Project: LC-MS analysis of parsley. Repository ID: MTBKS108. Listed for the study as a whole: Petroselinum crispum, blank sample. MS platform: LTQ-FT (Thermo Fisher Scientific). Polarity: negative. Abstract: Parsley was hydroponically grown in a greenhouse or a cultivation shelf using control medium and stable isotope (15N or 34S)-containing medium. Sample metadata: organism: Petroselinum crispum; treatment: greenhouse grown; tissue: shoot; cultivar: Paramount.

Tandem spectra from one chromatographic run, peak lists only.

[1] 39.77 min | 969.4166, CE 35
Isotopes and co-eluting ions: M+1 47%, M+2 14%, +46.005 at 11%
       m/e        int
   807.288        100
   793.368         83
   707.157         29
   951.443         24
   925.498         15
   586.374         11
   461.494         10
   441.080         10
   789.413          7
   645.485          7
   629.417          6
   747.337          5
   699.498          4

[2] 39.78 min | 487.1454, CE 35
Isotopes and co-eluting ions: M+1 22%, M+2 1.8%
       m/e        int
   383.193        100
   469.207         43
   427.232         31
   269.095         21
   401.046         16
   175.026         12
   468.113         12
   381.315          9
   382.323          8
   445.270          6
   369.184          6
   425.316          5
   161.020          5
   251.266          4
   156.883          4
   221.263          3
   450.325          2
   309.135          2
   451.361          2
   365.142          2
   293.072          2
   397.162          2
   352.976          1
   355.189          1
   373.332          1
   411.397          1
   409.136          1
   173.100          1

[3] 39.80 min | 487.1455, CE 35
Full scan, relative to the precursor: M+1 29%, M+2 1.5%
       m/e        int
   383.208        100
   469.138         39
   427.102         37
   269.173         25
   401.156         14
   174.999         13
   468.215         12
   445.223          8
   381.237          7
   440.954          5
   369.166          3
   251.108          3
   157.046          3
   365.089          3
   424.979          3
   451.123          3
   160.937          2
   353.314          2
   399.340          2
   442.296          2
   443.380          2
   325.243          1

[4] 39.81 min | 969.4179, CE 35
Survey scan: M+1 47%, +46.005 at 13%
       m/e        int
   807.136        100
   793.224         21
   925.594          9
   466.019          6
   663.080          4
   790.063          3
   313.274          3
   936.348          2

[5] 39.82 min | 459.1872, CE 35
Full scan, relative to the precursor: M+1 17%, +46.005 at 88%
       m/e        int
   327.224        100
   165.117          4
   441.124          1

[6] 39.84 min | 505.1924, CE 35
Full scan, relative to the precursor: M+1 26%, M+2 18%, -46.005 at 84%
       m/e        int
   487.272        100
   445.266         45
   459.085         36
   174.990         35
   325.215         32
   342.947         30
   486.394         29
   235.101         23
   337.031         22
   173.078         18
   475.220         15
   329.056         14
   361.279         13
   160.960         11
   193.007         11
   301.153         10
   443.164         10
   355.122         10
   300.171         10
   157.111          9
   215.056          9
   461.256          8
   460.332          7
   469.293          7
   313.068          6
   373.300          6
   178.954          5
   277.168          5

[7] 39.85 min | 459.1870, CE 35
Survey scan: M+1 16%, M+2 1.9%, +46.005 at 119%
       m/e        int
   327.121        100
   165.067          4

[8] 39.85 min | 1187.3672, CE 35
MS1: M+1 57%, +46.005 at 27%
       m/e        int
   749.258        100
  1025.266         80
  1154.142         67
   925.400         65
  1143.277         51
  1011.453         45
   715.394         37
   579.402         25
   866.444         19

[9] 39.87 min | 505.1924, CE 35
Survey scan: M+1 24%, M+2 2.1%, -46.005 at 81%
       m/e        int
   487.137        100
   445.232         47
   175.007         32
   235.009         21
   459.206         20
   337.123         19
   193.068         19
   325.205         16
   160.975         11
   329.116         10
   343.070          9
   355.233          7
   475.181          6
   173.075          6
   461.166          6
   477.251          5
   387.150          5
   283.236          5
   311.202          5
   191.117          4
   293.151          4
   335.279          4
   215.057          4
   167.191          4
   157.055          4
   399.298          4
   443.054          3
   453.934          3

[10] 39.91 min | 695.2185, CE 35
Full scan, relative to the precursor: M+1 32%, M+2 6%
       m/e        int
   339.123        100
   327.194         85
   309.200         37
   651.276         31
   324.144         26
   312.221          7
   296.974          7
   650.564          6
   518.336          4
   337.228          4
   308.317          4
   357.161          4
   677.369          3
   294.241          3
   279.216          3
   325.060          2
   281.021          2
   307.115          2
   489.213          2
   267.040          2
   676.275          2
   263.129          2
   269.323          1
   291.003          1
   292.106          1

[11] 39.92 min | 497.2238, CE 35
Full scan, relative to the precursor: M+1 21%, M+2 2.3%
       m/e        int
   479.224        100
   321.246         97
   478.237         93
   436.295         92
   437.310         70
   461.073         39
   174.967         34
   435.270         33
   365.291         23
   157.051         19
   160.930         18
   379.318         15
   417.409         12
   434.392         11
   418.312         11
   335.382         10
   461.878          9
   381.367          7
   480.308          7
   391.183          7
   392.281          6
   419.156          6
   377.279          5
   451.156          4
   347.317          3
   173.148          3
   363.186          3
   322.200          3

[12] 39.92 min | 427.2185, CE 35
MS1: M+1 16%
       m/e        int
   383.310        100
   237.090         63
   148.981         29
   241.069         26
   339.183         21
   325.140         18
   365.425         14
   355.077         12
   265.136         11
   381.100         10
   409.268          9
   369.343          9
   281.217          9
   382.282          5
   224.959          4
   205.146          4
   295.222          3
   311.043          3
   263.959          3
   247.284          3
   145.044          2
   321.363          2
   194.973          2
   241.936          1
   320.275          1
   237.979          1
   233.194          1
   325.835          1
